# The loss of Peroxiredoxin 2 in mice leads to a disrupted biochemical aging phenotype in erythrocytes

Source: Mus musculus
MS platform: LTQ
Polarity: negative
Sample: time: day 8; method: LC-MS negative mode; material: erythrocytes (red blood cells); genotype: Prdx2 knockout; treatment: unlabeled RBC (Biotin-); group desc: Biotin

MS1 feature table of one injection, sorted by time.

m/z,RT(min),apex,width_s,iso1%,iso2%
772.2,5.31,2.4e3,5,-,-
220.2,5.31,2.2e3,2,-,-
233.2,5.32,1.6e4,3,-,-
457.3,5.32,1.5e4,3,-,-
412.3,5.32,1.2e4,3,-,-
717.3,5.32,7.0e3,2,-,-
639.2,5.32,6.5e3,3,62,-
472.3,5.32,5.4e3,1,-,-
872.2,5.32,4.1e3,6,-,-
540.2,5.32,3.2e3,2,-,-
142.3,5.32,3.1e3,6,-,-
811.2,5.32,2.8e3,3,-,-
512.8,5.33,1.5e4,3,-,-
272.4,5.33,6.0e3,9,-,-
650.2,5.33,5.9e3,3,-,-
501.3,5.33,5.1e3,3,-,-
876.5,5.33,4.8e3,5,-,-
585.4,5.33,4.6e3,6,-,-
788.2,5.33,4.1e3,3,-,-
140.2,5.33,3.6e3,4,-,-
240.3,5.33,8.3e3,3,-,-
206.4,5.33,6.8e3,5,-,-
498.1,5.33,6.5e3,2,-,-
230.1,5.33,6.4e3,2,-,-
436.6,5.33,6.1e3,2,-,-
485.3,5.33,4.7e3,5,-,-
578.4,5.33,4.5e3,4,-,-
467.2,5.34,1.6e4,4,-,-
406.3,5.34,1.4e4,8,-,-
314.2,5.34,1.4e4,2,-,-
216.3,5.34,1.2e4,2,-,-
370.4,5.34,1.2e4,3,-,-
376.3,5.34,1.1e4,2,-,-
366.3,5.34,8.5e3,4,-,-
530.3,5.34,8.0e3,2,-,-
176.3,5.34,7.9e3,5,-,-
663.6,5.34,7.5e3,2,-,-
543.3,5.34,6.6e3,3,-,-
593.9,5.34,6.2e3,3,-,-
487.1,5.34,5.8e3,4,-,-
595.3,5.34,4.9e3,6,-,-
587.3,5.34,4.7e3,2,-,-
611.3,5.34,3.9e3,3,-,-
538.4,5.34,3.3e3,3,-,-
697.0,5.34,2.7e3,3,-,-
109.1,5.34,1.4e4,22,-,-
168.1,5.34,1.1e4,3,-,-
573.4,5.34,1.1e4,2,38,-
820.2,5.34,1.0e4,3,54,-
390.4,5.34,1.0e4,2,-,-
550.6,5.34,9.8e3,3,-,-
504.5,5.34,8.7e3,6,-,-
848.3,5.34,8.6e3,4,-,-
154.2,5.34,7.7e3,1,-,-
532.9,5.34,7.3e3,3,-,-
623.8,5.34,7.2e3,4,-,-
773.4,5.34,7.0e3,5,-,-
600.4,5.34,6.7e3,2,-,-
620.0,5.34,6.6e3,1,-,-
466.4,5.34,5.5e3,1,-,-
396.1,5.34,5.4e3,5,-,-
810.0,5.34,5.2e3,3,-,-
525.3,5.34,5.0e3,9,-,-
710.3,5.34,4.1e3,3,-,-
575.9,5.34,4.0e3,3,-,-
806.3,5.34,3.5e3,7,-,-
505.2,5.35,1.1e4,3,-,-
411.5,5.35,1.1e4,3,-,-
632.0,5.35,9.0e3,2,53,-
464.3,5.35,8.8e3,5,-,-
618.5,5.35,6.0e3,5,-,-
667.7,5.35,5.8e3,2,-,-
616.4,5.35,5.4e3,4,-,-
497.3,5.36,1.4e4,2,-,-
516.2,5.36,1.2e4,2,-,-
456.2,5.36,1.1e4,3,-,-
219.2,5.36,9.3e3,5,-,-
536.3,5.36,5.5e3,3,-,-
605.3,5.36,3.9e3,3,-,-
625.6,5.36,3.5e3,7,-,-
372.3,5.36,1.4e4,2,-,-
217.1,5.36,1.1e4,3,-,-
374.5,5.36,9.3e3,8,-,-
265.3,5.36,8.5e3,4,-,-
622.6,5.36,7.0e3,3,-,-
203.2,5.36,5.6e3,9,-,-
393.7,5.36,5.1e3,2,-,-
685.3,5.36,4.5e3,5,-,-
220.3,5.36,4.2e3,1,-,-
558.1,5.36,4.2e3,3,-,-
842.3,5.36,3.5e3,3,-,-
713.5,5.36,3.3e3,4,-,-
248.3,5.37,1.7e4,1,-,-
516.8,5.37,1.5e4,4,-,-
788.8,5.37,4.5e3,2,-,-
656.7,5.38,1.1e4,3,-,-
633.9,5.38,7.5e3,3,-,-
362.2,5.38,7.4e3,9,-,-
479.3,5.38,7.3e3,4,-,-
680.2,5.38,6.0e3,2,-,-
